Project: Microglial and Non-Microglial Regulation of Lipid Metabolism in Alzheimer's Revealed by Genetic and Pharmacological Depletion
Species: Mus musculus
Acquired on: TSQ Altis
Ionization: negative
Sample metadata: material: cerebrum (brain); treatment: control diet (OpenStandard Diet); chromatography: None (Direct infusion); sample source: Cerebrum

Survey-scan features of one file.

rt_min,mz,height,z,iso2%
0.65,676.6,6.0e4,1,-
0.65,911.0,5.8e4,-,-
0.65,855.6,5.4e4,-,-
0.65,935.0,5.3e4,-,-
0.65,874.0,4.9e4,-,-
0.65,976.9,4.6e4,1,-
0.65,988.3,4.2e4,-,-
0.65,931.1,4.0e4,-,-
0.65,985.6,3.9e4,-,-
0.67,602.3,1.0e5,-,-
0.67,772.9,8.8e4,-,-
0.67,613.6,8.6e4,-,-
0.67,725.9,7.5e4,-,-
0.67,724.9,7.5e4,-,-
0.67,667.0,6.5e4,-,-
0.67,892.3,5.2e4,-,-
0.67,879.0,4.9e4,-,-
0.67,979.7,4.6e4,-,-
0.68,726.2,1.0e5,-,-
0.68,818.6,7.3e4,-,-
0.68,803.7,6.1e4,-,-
0.68,813.9,5.8e4,-,-
0.68,724.0,5.8e4,-,-
0.68,643.6,5.3e4,-,-
0.68,965.2,4.8e4,-,-
0.68,871.7,4.8e4,-,-
0.68,822.9,4.6e4,-,-
0.68,880.0,4.4e4,-,-
0.68,960.6,4.4e4,-,-
0.69,708.2,1.1e5,-,-
0.69,906.7,8.7e4,-,-
0.69,625.0,7.2e4,-,-
0.69,770.9,6.2e4,-,-
0.69,760.5,5.8e4,-,-
0.69,721.5,5.7e4,-,-
0.69,654.5,5.6e4,-,-
0.69,811.1,5.4e4,-,-
0.69,949.4,5.2e4,-,-
0.69,994.3,4.7e4,-,-
0.69,951.1,4.4e4,-,-
0.69,924.9,4.0e4,-,-
0.69,965.8,3.8e4,-,-
0.69,732.2,3.4e4,-,-
0.69,829.0,2.6e4,-,-
0.71,742.7,7.8e4,-,-
0.71,715.6,6.8e4,-,-
0.71,757.5,6.4e4,-,-
0.71,860.8,6.3e4,-,-
0.71,856.3,6.2e4,-,-
0.71,705.4,5.3e4,-,-
0.71,877.4,5.3e4,1,-
0.71,691.2,5.2e4,-,-
0.71,813.5,5.1e4,-,-
0.71,963.4,4.5e4,-,-
0.72,646.2,8.9e4,-,-
0.72,822.5,7.2e4,-,-
0.72,921.6,7.1e4,-,-
0.72,635.4,6.9e4,-,-
0.72,702.8,6.6e4,-,-
0.72,716.5,6.6e4,-,-
0.72,657.0,6.6e4,-,-
0.72,625.9,6.4e4,-,-
0.72,623.4,6.2e4,-,-
0.72,689.4,6.1e4,-,-
0.72,830.6,5.8e4,-,-
0.72,974.7,5.5e4,-,-
0.72,704.1,5.4e4,-,-
0.72,883.6,4.8e4,-,-
0.72,902.9,4.7e4,1,-
0.72,980.7,4.4e4,-,-
0.72,801.6,4.4e4,-,-
0.72,818.1,4.0e4,-,-
0.72,933.3,4.0e4,-,-
0.73,679.4,9.6e4,-,-
0.73,694.4,8.8e4,-,-
0.73,685.7,8.6e4,-,-
0.73,637.4,8.1e4,-,-
0.73,701.4,7.3e4,-,-
0.73,660.1,6.6e4,-,-
0.73,887.9,6.3e4,-,-
0.73,703.4,6.3e4,-,-
0.73,692.0,6.1e4,-,-
0.73,683.5,6.0e4,-,-
0.73,764.1,5.5e4,-,-
0.73,814.9,5.2e4,-,-
0.73,997.8,5.0e4,-,-
0.73,909.6,4.9e4,-,-
0.73,948.3,4.4e4,-,-
0.73,925.9,4.3e4,-,-
0.73,940.1,4.3e4,-,-
0.75,864.1,6.1e4,-,-
0.75,656.5,5.4e4,-,-
0.75,891.1,4.7e4,-,-
0.75,956.9,4.1e4,-,-
0.75,952.1,2.9e4,-,-
0.76,729.6,1.1e5,1,-
0.76,750.2,7.4e4,-,-
0.76,711.0,7.3e4,-,-
0.76,748.2,6.6e4,-,-
0.76,776.1,6.0e4,-,-
0.76,831.3,5.8e4,-,-
0.76,905.8,5.4e4,-,-
0.76,941.4,5.0e4,-,-
0.76,917.8,4.9e4,-,-
0.76,865.9,4.8e4,-,-
0.76,912.0,4.5e4,-,-
0.76,916.9,4.0e4,-,-
0.78,751.0,1.0e5,-,-
0.78,624.6,8.0e4,-,-
0.78,682.5,6.5e4,-,-
0.78,903.5,5.6e4,-,-
0.78,714.0,5.4e4,-,-
0.78,724.5,4.6e4,-,-
0.78,994.1,3.7e4,-,-
0.78,653.4,3.7e4,-,-
0.78,924.1,3.5e4,-,-
0.79,626.4,6.9e4,-,-
0.79,716.2,6.0e4,-,-
0.79,778.0,5.9e4,-,-
0.79,882.2,5.8e4,-,-
0.79,857.8,4.9e4,-,-
0.79,994.8,4.7e4,-,-
0.79,932.0,4.6e4,1,-
0.79,732.4,4.6e4,-,-
0.79,900.7,4.4e4,-,-
0.79,869.3,4.3e4,-,-
0.79,902.2,3.6e4,-,-
0.80,698.3,8.1e4,-,-
0.80,607.2,7.5e4,-,-
0.80,997.0,7.4e4,-,-
0.80,737.2,6.3e4,-,-
0.80,668.3,5.7e4,-,-
0.80,940.8,5.6e4,-,-
0.80,872.6,5.6e4,-,-
0.80,913.7,5.3e4,-,-
0.80,799.3,5.2e4,-,-
0.80,712.3,4.9e4,-,-
0.80,782.0,4.3e4,-,-
0.82,613.0,8.4e4,-,-
0.82,615.5,6.3e4,-,-
0.82,814.1,6.0e4,-,-
0.82,710.5,5.5e4,-,-
0.82,620.4,5.3e4,-,-
0.82,703.9,5.2e4,-,-
0.82,722.8,5.2e4,-,-
0.82,925.4,5.0e4,-,-
0.82,875.0,4.3e4,-,-
0.82,950.1,3.6e4,-,-
0.83,618.0,6.9e4,-,-
0.83,953.4,5.3e4,-,-
0.83,918.6,5.1e4,-,-
0.83,630.4,4.4e4,-,-
0.83,970.6,4.4e4,-,-
0.83,829.5,4.1e4,-,-
0.84,643.0,8.2e4,-,-
0.84,885.1,7.9e4,-,-
0.84,817.6,6.6e4,-,-
0.84,678.0,6.1e4,-,-
0.84,720.3,6.0e4,-,-
0.84,689.8,5.9e4,-,-
0.84,605.2,5.5e4,-,-
0.84,732.9,5.3e4,-,-
0.84,986.6,5.2e4,1,-
0.84,959.1,5.2e4,-,-
0.84,921.1,4.6e4,-,-
0.84,957.6,4.1e4,-,-
0.84,964.6,2.9e4,-,-
0.84,707.8,2.8e4,-,-
0.86,641.0,8.0e4,-,-
0.86,744.2,6.6e4,-,-
0.86,740.2,6.4e4,-,-
0.86,654.2,6.2e4,-,-
0.86,861.5,5.1e4,-,-
0.86,786.5,5.1e4,-,-
0.86,964.2,4.9e4,-,-
0.86,942.6,4.5e4,-,-
0.86,771.2,4.3e4,-,-
0.86,923.4,3.6e4,-,-
0.87,894.2,7.0e4,1,-
0.87,672.6,5.8e4,-,-
0.87,905.7,3.8e4,-,-
0.87,984.5,3.7e4,-,-
0.87,951.5,3.5e4,-,-
0.88,725.4,6.4e4,-,-
0.88,680.0,6.1e4,-,-
0.88,866.5,5.8e4,-,-
0.88,846.2,5.7e4,-,-
0.88,973.4,4.9e4,-,-
0.88,871.0,4.2e4,-,-
0.88,633.5,4.2e4,-,-
0.88,952.5,4.1e4,-,-
0.88,933.9,3.6e4,-,-
0.90,907.1,5.9e4,-,-
0.90,666.4,5.8e4,-,-
0.90,932.4,4.4e4,-,-
0.90,634.3,3.7e4,-,-
0.91,762.7,8.9e4,-,-
0.91,809.6,7.7e4,-,-
0.91,760.0,5.0e4,-,-
0.91,954.7,4.9e4,-,-
0.91,966.2,4.7e4,-,-
0.91,999.4,4.6e4,-,-
0.91,963.6,3.8e4,-,-
0.91,696.6,3.8e4,-,-
0.92,726.2,7.6e4,-,-
0.92,899.6,4.7e4,-,-
0.92,913.4,4.5e4,-,-
0.92,928.7,4.4e4,-,-
0.92,969.3,4.0e4,-,-
0.92,946.9,3.8e4,-,-
0.94,735.3,7.3e4,-,-
0.94,802.1,6.1e4,-,-
0.94,621.6,5.8e4,-,-
0.94,786.0,5.3e4,-,-
0.95,705.9,6.3e4,-,-
0.96,733.2,3.8e4,-,-
0.98,973.8,3.7e4,-,-
